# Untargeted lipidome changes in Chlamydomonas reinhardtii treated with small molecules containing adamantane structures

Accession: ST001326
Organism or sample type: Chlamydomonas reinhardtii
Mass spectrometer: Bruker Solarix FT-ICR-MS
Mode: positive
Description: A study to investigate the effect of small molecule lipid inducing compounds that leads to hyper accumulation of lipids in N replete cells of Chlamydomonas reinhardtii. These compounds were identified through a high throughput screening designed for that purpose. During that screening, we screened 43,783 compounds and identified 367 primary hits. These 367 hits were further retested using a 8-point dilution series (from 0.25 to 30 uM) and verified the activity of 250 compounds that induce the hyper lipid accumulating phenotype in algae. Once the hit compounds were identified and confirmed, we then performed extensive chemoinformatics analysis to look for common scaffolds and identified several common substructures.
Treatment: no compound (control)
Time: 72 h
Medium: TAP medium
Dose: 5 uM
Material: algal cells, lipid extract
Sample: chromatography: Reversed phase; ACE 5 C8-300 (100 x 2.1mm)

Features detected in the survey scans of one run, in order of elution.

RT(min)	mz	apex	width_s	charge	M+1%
42.93	1932.613	5.2e6	22	-	-
42.94	1945.194	2.9e6	33	-	-
43.14	1924.320	2.9e6	33	-	-
43.17	766.516	1.9e6	7	-	-
43.19	647.198	2.3e6	8	-	-
43.19	647.665	1.7e6	10	-	-
43.20	647.289	1.9e6	10	-	-
43.31	1936.790	5.7e6	33	-	-
43.33	1932.627	5.1e6	5	-	-
43.36	1936.766	5.7e6	8	-	-
43.39	1928.430	4.2e6	8	-	-
43.49	647.603	1.8e6	7	-	-
43.49	646.665	1.7e6	10	-	-
43.50	1936.742	5.8e6	39	-	-
43.50	1940.935	4.7e6	39	-	-
43.50	1945.156	2.9e6	29	-	-
43.50	647.061	2.5e6	6	-	-
43.58	647.572	1.9e6	5	-	-
43.58	646.639	1.8e6	7	-	-
43.61	647.083	1.9e6	7	-	-
43.65	1924.265	2.9e6	40	-	-
43.78	647.104	2.2e6	3	-	-
43.82	766.445	1.9e6	5	-	-
43.86	647.620	1.8e6	6	-	-
43.86	646.686	1.8e6	4	-	-
43.94	646.648	1.7e6	5	-	-
43.97	647.171	2.6e6	3	-	-
43.97	646.700	2.0e6	4	2	83
43.98	1932.517	5.0e6	5	-	-
44.02	766.400	1.9e6	4	-	-
44.06	1945.139	2.9e6	13	-	-
44.08	647.012	1.8e6	9	-	-
44.10	647.096	2.8e6	3	-	-
44.18	1945.134	3.0e6	17	-	-
44.27	1928.391	4.3e6	31	-	-
44.29	1924.258	2.9e6	13	-	-
44.29	647.132	1.8e6	6	-	-
44.42	646.930	2.1e6	5	-	-
44.46	647.405	1.7e6	9	-	-
44.48	1932.551	5.2e6	31	-	-
44.53	646.487	1.8e6	7	-	-
44.55	1924.246	2.9e6	14	-	-
44.55	647.387	1.7e6	3	-	-
44.56	646.918	1.7e6	9	-	-
44.58	1945.137	2.9e6	14	-	-
44.63	1936.727	5.8e6	32	-	-
44.63	1940.923	4.6e6	31	-	-
44.68	646.984	2.2e6	3	-	-
44.73	1936.695	5.7e6	12	-	-
44.73	1940.889	4.8e6	12	-	-
44.78	1945.109	2.9e6	12	-	-
44.81	1932.523	5.2e6	12	-	-
44.81	1924.219	2.9e6	12	-	-
44.84	1932.500	5.1e6	16	-	-
44.86	647.334	1.7e6	5	-	-
44.88	1924.200	2.9e6	17	-	-
44.88	646.938	2.3e6	3	-	-
44.96	647.192	2.2e6	4	-	-
44.98	647.149	2.0e6	5	-	-
45.00	1924.164	3.0e6	25	-	-
45.02	1928.342	4.4e6	16	-	-
45.02	647.110	2.2e6	9	-	-
45.02	647.581	2.0e6	12	-	-
45.02	646.644	1.8e6	13	-	-
45.15	1936.638	5.8e6	17	-	-
45.23	647.027	2.6e6	5	-	-
45.23	647.493	1.9e6	5	-	-
45.28	647.077	3.1e6	11	-	-
45.30	647.111	2.5e6	5	-	-
45.35	1945.071	2.8e6	5	-	-
45.37	647.159	1.8e6	7	-	-
45.38	1932.462	5.4e6	17	-	-
45.39	1945.047	3.0e6	28	-	-
45.40	1936.663	5.6e6	11	-	-
45.47	1928.328	4.3e6	11	-	-
45.51	647.064	2.7e6	5	-	-
45.51	646.598	2.1e6	5	-	-
45.58	1936.676	5.6e6	9	-	-
45.62	1932.503	5.1e6	9	-	-
45.62	1924.204	2.9e6	9	-	-
45.65	1928.344	4.3e6	9	-	-
45.80	647.555	2.0e6	7	-	-
45.81	647.089	2.7e6	5	-	-
45.81	646.621	2.0e6	5	-	-
45.81	766.272	1.7e6	5	-	-
45.83	1924.174	2.9e6	21	-	-
45.88	647.113	2.3e6	4	-	-
45.88	646.644	1.9e6	5	-	-
45.95	766.485	2.1e6	4	-	-
45.96	1928.318	4.3e6	40	-	-
45.98	1945.049	3.0e6	13	-	-
46.04	647.280	2.1e6	4	-	-
46.06	646.713	2.1e6	2	-	-
46.09	1924.160	2.9e6	7	-	-
46.12	647.664	1.8e6	7	-	-
46.15	647.177	2.9e6	9	-	-
46.27	1945.070	2.9e6	14	-	-
46.27	647.671	2.0e6	4	-	-
46.33	1932.477	5.2e6	43	-	-
46.33	1940.847	4.6e6	43	-	-
46.36	647.281	3.0e6	4	-	-
46.42	1924.135	2.9e6	5	-	-
46.43	1936.626	5.7e6	13	-	-
46.44	1928.295	4.3e6	18	-	-
46.45	647.306	2.2e6	3	-	-
46.46	647.683	2.1e6	9	-	-
46.55	647.248	1.7e6	5	-	-
46.57	647.666	1.7e6	5	-	-
46.60	1945.048	2.8e6	11	-	-
46.61	1932.473	5.2e6	14	-	-
46.67	647.157	2.8e6	5	-	-
46.68	1945.056	2.8e6	4	-	-
46.68	647.634	1.9e6	8	-	-
46.71	1932.504	5.2e6	9	-	-
46.72	1940.841	4.7e6	17	-	-
46.72	1928.321	4.2e6	14	-	-
46.74	1928.345	4.3e6	9	-	-
46.80	1940.875	4.6e6	9	-	-
46.80	647.174	2.1e6	9	-	-
46.83	647.694	1.7e6	6	-	-
46.86	1932.488	5.1e6	5	-	-
46.87	1945.072	2.9e6	5	-	-
46.91	647.413	1.8e6	3	-	-
46.94	1936.690	5.7e6	3	-	-
47.01	647.457	2.1e6	5	-	-
47.02	646.942	2.6e6	5	-	-
47.03	1932.530	5.2e6	32	-	-
47.06	1928.371	4.3e6	32	-	-
47.09	647.124	1.8e6	3	-	-
47.14	647.095	3.0e6	5	-	-
47.14	646.631	2.3e6	3	-	-
47.23	1940.902	4.6e6	32	-	-
47.26	647.701	1.7e6	11	-	-
47.32	1936.707	5.7e6	29	-	-
47.34	1945.116	2.9e6	32	-	-
47.46	647.116	1.8e6	5	-	-
47.49	647.640	2.2e6	8	-	-
47.52	647.174	2.7e6	7	-	-
47.52	646.706	2.1e6	7	-	-
47.53	1924.235	2.9e6	13	-	-
47.53	1945.121	2.9e6	13	-	-
47.55	647.208	2.3e6	5	-	-
47.55	647.675	1.8e6	5	-	-
47.60	647.712	2.3e6	5	-	-
47.67	1928.379	4.2e6	13	-	-
47.72	647.127	2.6e6	4	-	-
47.75	1936.674	5.8e6	7	-	-
47.75	1924.203	2.9e6	5	-	-
47.76	1928.338	4.3e6	7	-	-
47.80	766.477	1.9e6	5	-	-
47.92	646.752	1.9e6	4	-	-
47.96	1932.546	5.1e6	17	-	-
47.98	647.247	2.4e6	5	-	-
47.98	646.790	2.0e6	5	-	-
48.03	1924.256	3.0e6	11	-	-
48.03	647.317	1.8e6	3	-	-
48.10	1940.941	4.6e6	23	-	-
48.11	1945.147	3.1e6	37	-	-
48.26	1924.271	3.0e6	23	-	-
48.26	647.239	2.4e6	6	-	-
48.26	647.708	2.0e6	5	-	-
48.27	1932.569	5.3e6	23	-	-
48.27	766.469	2.0e6	9	-	-
48.34	1928.406	4.4e6	37	-	-
48.35	1936.745	5.7e6	23	-	-
48.44	647.088	2.0e6	4	-	-
48.47	647.063	2.8e6	6	-	-
48.47	647.531	2.3e6	6	-	-
48.51	647.542	2.2e6	4	-	-
48.55	647.115	2.1e6	8	-	-
48.59	1940.972	4.7e6	9	-	-
48.59	1928.444	4.3e6	9	-	-
48.61	647.074	2.0e6	5	-	-
48.62	1924.304	3.0e6	9	-	-
48.68	1941.012	4.6e6	4	-	-
48.76	1932.613	5.3e6	17	-	-
48.76	1928.450	4.4e6	17	-	-
48.76	647.050	1.8e6	5	-	-
48.77	1924.332	2.9e6	9	-	-
48.79	1940.985	4.7e6	17	-	-
48.79	1924.308	2.9e6	16	-	-
48.79	646.617	2.0e6	5	2	112
48.94	1936.789	5.9e6	17	-	-
48.95	647.567	1.9e6	7	-	-
49.03	646.679	2.2e6	4	-	-
49.08	1936.811	5.8e6	21	-	-
49.08	1928.477	4.5e6	19	-	-
49.10	1945.211	2.9e6	19	-	-
49.13	647.027	2.3e6	3	-	-
49.14	1941.002	4.8e6	19	-	-
49.16	646.514	1.7e6	8	-	-
49.20	1945.178	2.7e6	5	-	-
49.24	646.946	2.4e6	7	-	-
49.24	646.486	1.9e6	6	-	-
49.24	647.426	1.9e6	7	-	-
49.25	647.409	1.7e6	7	-	-
49.26	1932.632	5.3e6	19	-	-
49.28	1928.482	4.2e6	4	-	-
49.30	647.530	2.1e6	5	-	-
49.31	1941.021	4.6e6	21	-	-
49.36	647.042	2.8e6	5	-	-
49.39	1936.829	5.7e6	15	-	-
49.44	646.962	2.7e6	8	-	-
49.46	646.923	2.3e6	5	-	-
49.54	1932.654	5.1e6	29	-	-
49.55	647.348	2.0e6	5	-	-
49.65	646.938	2.6e6	5	-	-
49.66	1928.501	4.4e6	10	-	-
49.68	646.975	2.3e6	4	-	-
49.68	647.441	1.8e6	3	-	-
49.71	1941.027	4.6e6	11	-	-
49.75	1924.324	3.0e6	11	-	-
49.76	646.856	1.9e6	4	-	-
49.80	1945.223	2.8e6	18	-	-
49.87	1936.800	5.6e6	11	-	-
49.89	1940.986	4.7e6	5	-	-
49.90	647.499	2.3e6	3	-	-
49.90	646.564	2.0e6	4	-	-
49.96	1928.484	4.2e6	7	-	-
49.96	647.149	2.6e6	9	-	-
49.97	647.088	2.7e6	6	-	-
49.99	1932.642	5.2e6	7	-	-
49.99	1941.014	4.5e6	7	-	-
50.00	1936.819	5.7e6	7	-	-
50.00	1924.339	3.0e6	9	-	-
50.05	647.064	2.5e6	6	-	-
50.06	1940.982	4.6e6	7	-	-
50.07	1924.307	2.9e6	7	-	-
50.09	1928.450	4.2e6	7	-	-
50.09	646.570	1.8e6	4	-	-
50.09	647.503	1.8e6	4	-	-
50.12	1932.612	5.0e6	7	-	-
50.13	1932.586	5.2e6	7	-	-
50.13	1945.180	2.9e6	7	-	-
50.17	647.285	2.5e6	5	-	-
50.22	1924.283	2.8e6	4	-	-
50.26	1932.583	5.0e6	5	-	-
50.26	1928.423	4.2e6	5	-	-
50.26	1945.171	3.0e6	5	-	-
50.31	1932.601	5.0e6	3	-	-
50.31	646.884	2.1e6	4	-	-
50.32	1936.777	5.7e6	3	-	-
50.32	646.865	1.7e6	4	-	-
50.33	1940.973	4.5e6	3	-	-
50.33	646.901	2.4e6	7	-	-
50.39	1932.537	5.3e6	21	-	-
50.40	1945.156	2.9e6	9	-	-
50.42	1945.122	3.0e6	21	-	-
50.43	1928.410	4.1e6	9	-	-
50.43	1924.268	3.0e6	9	-	-
50.45	1928.378	4.3e6	21	-	-
50.46	1932.569	5.1e6	9	-	-
50.46	1940.942	4.4e6	9	-	-
50.47	1936.746	5.7e6	9	-	-
50.51	1924.237	3.0e6	27	-	-
50.51	647.358	2.8e6	6	-	-
50.52	646.888	1.8e6	6	-	-
50.53	646.936	2.1e6	5	-	-
50.61	647.422	1.9e6	3	-	-
50.61	646.955	1.7e6	3	-	-
50.66	647.451	1.9e6	5	-	-
50.66	647.920	1.8e6	7	-	-
50.74	1945.101	2.9e6	7	-	-
50.78	1940.889	4.7e6	7	-	-
50.84	647.422	2.1e6	7	-	-
50.84	646.954	1.8e6	7	-	-
50.84	647.891	1.7e6	9	-	-
50.86	647.447	2.4e6	5	-	-
50.86	647.913	2.0e6	6	-	-
50.87	1932.561	5.1e6	10	-	-
50.87	1945.147	2.9e6	10	-	-
50.90	1940.934	4.6e6	10	-	-
50.95	647.552	2.0e6	8	-	-
50.97	1936.738	5.8e6	10	-	-
51.03	1928.391	4.3e6	25	-	-
51.03	647.505	2.2e6	5	-	-
51.03	647.975	1.7e6	3	-	-
51.07	1945.130	3.0e6	28	-	-
51.10	646.968	1.8e6	3	-	-
51.20	647.409	2.4e6	6	-	-
51.23	647.488	2.0e6	4	-	-
51.27	647.521	2.6e6	6	-	-
51.27	647.053	2.2e6	8	-	-
51.31	647.497	2.7e6	7	-	-
51.31	647.031	2.1e6	3	-	-
51.36	1932.549	5.2e6	28	-	-
51.43	722.462	1.7e6	59	-	-
51.44	1936.725	5.8e6	28	-	-
51.44	1932.510	5.2e6	14	-	-
51.44	1940.919	4.8e6	28	-	-
51.44	1924.253	3.0e6	39	-	-
51.44	647.113	1.9e6	9	-	-
51.44	648.055	1.9e6	5	-	-
51.45	1928.395	4.3e6	13	-	-
51.51	647.950	1.7e6	5	2	55
51.52	647.041	2.1e6	5	-	-
51.53	1924.215	3.0e6	8	-	-
51.54	647.535	2.4e6	4	-	-
51.54	647.066	1.9e6	4	-	-
51.56	1928.355	4.3e6	8	-	-
51.60	1936.688	5.7e6	8	-	-
51.60	1940.883	4.6e6	8	-	-
51.61	1945.091	2.9e6	9	-	-
51.64	1924.176	3.0e6	8	-	-
51.69	647.609	2.7e6	14	-	-
51.69	647.142	2.1e6	5	-	-
51.69	648.077	2.1e6	7	-	-
51.74	647.061	2.2e6	7	-	-
51.76	647.626	2.3e6	5	-	-
51.81	1932.508	5.2e6	15	-	-
51.81	1940.878	4.7e6	15	-	-
51.82	1932.479	5.2e6	12	-	-
51.82	1940.856	4.7e6	12	-	-
51.82	1928.322	4.3e6	12	-	-
51.83	648.057	2.3e6	9	-	-
51.83	647.121	2.2e6	10	-	-
51.91	1924.211	3.0e6	15	-	-
51.95	1945.090	3.1e6	19	-	-
52.00	648.040	1.7e6	5	-	-
52.00	647.104	1.7e6	5	-	-
52.06	1928.371	4.1e6	7	-	-
52.07	1932.528	5.1e6	7	-	-
52.09	647.253	2.3e6	3	-	-
52.10	647.348	2.2e6	6	2	73
52.12	647.374	2.0e6	5	-	-
52.23	647.263	2.3e6	11	-	-
52.24	1924.189	2.9e6	13	-	-
52.28	647.320	1.9e6	5	-	-
52.30	1936.662	5.8e6	13	-	-
52.31	1932.488	5.2e6	13	-	-
52.33	1940.858	4.6e6	13	-	-
52.37	647.395	1.7e6	6	-	-
52.50	1928.345	4.2e6	7	-	-
52.52	1932.463	5.2e6	7	-	-
52.52	1928.306	4.3e6	7	-	-
52.52	1945.047	3.1e6	7	-	-
52.53	1932.504	5.1e6	7	-	-
52.53	1940.875	4.7e6	7	-	-
52.58	1936.640	5.7e6	7	-	-
52.61	1924.164	3.1e6	7	-	-
52.70	1924.182	3.2e6	25	-	-
52.75	1945.060	3.0e6	25	-	-
52.76	647.410	1.9e6	5	-	-
52.77	647.362	2.1e6	6	-	-
52.81	647.319	2.4e6	5	-	-
52.83	1936.655	5.8e6	23	-	-
52.84	1940.808	4.7e6	13	-	-
52.84	647.307	2.9e6	6	-	-
52.85	646.835	2.1e6	7	-	-
52.86	1924.144	2.9e6	6	-	-
52.87	647.370	2.6e6	5	-	-
52.91	647.768	2.3e6	9	-	-
52.95	647.276	2.3e6	5	-	-
52.95	646.808	1.9e6	8	-	-
52.97	1928.324	4.3e6	25	-	-
53.08	647.338	2.0e6	5	-	-
53.12	766.666	1.7e6	5	-	-
53.16	1936.622	5.8e6	7	-	-
53.17	647.320	2.7e6	3	-	-
53.17	647.790	2.3e6	9	-	-
53.17	646.853	2.2e6	7	-	-
53.18	1924.191	3.0e6	17	-	-
53.19	1936.671	5.7e6	17	-	-
53.22	1932.468	5.2e6	7	-	-
53.22	1940.840	4.6e6	7	-	-
53.28	1932.525	5.2e6	32	-	-
53.29	1945.087	2.9e6	10	-	-
53.30	647.306	3.1e6	5	-	-
53.45	646.838	1.9e6	4	-	-
53.46	647.276	2.5e6	7	-	-
53.46	647.747	2.0e6	7	-	-
53.46	646.810	1.9e6	6	2	119
53.52	1936.714	5.8e6	20	-	-
53.53	1924.222	3.0e6	11	-	-
53.54	647.305	2.3e6	3	-	-
53.54	647.769	1.8e6	9	-	-
53.56	1945.122	3.1e6	20	-	-
53.69	1940.921	4.6e6	9	-	-
53.69	646.732	1.8e6	7	-	-
53.73	1924.248	2.9e6	9	-	-
53.73	766.347	1.9e6	3	-	-
53.74	647.136	2.7e6	4	-	-
53.74	646.669	2.0e6	7	-	-
53.77	647.213	2.4e6	5	-	-
53.79	1928.358	4.4e6	8	-	-
53.79	1945.104	2.9e6	8	-	-
53.79	647.245	2.0e6	5	-	-
53.81	1940.890	4.7e6	8	-	-
53.85	766.347	1.8e6	3	-	-
53.91	1945.080	2.9e6	9	-	-
53.95	1928.343	4.4e6	16	-	-
53.95	1924.202	3.0e6	16	-	-
53.95	647.257	2.3e6	5	-	-
53.95	647.719	1.8e6	7	-	-
53.97	647.207	2.7e6	7	-	-
53.99	647.158	2.8e6	3	-	-
54.08	1945.115	2.9e6	13	-	-
54.11	646.750	1.9e6	5	-	-
54.17	647.210	2.1e6	8	-	-
54.20	1928.373	4.4e6	18	-	-
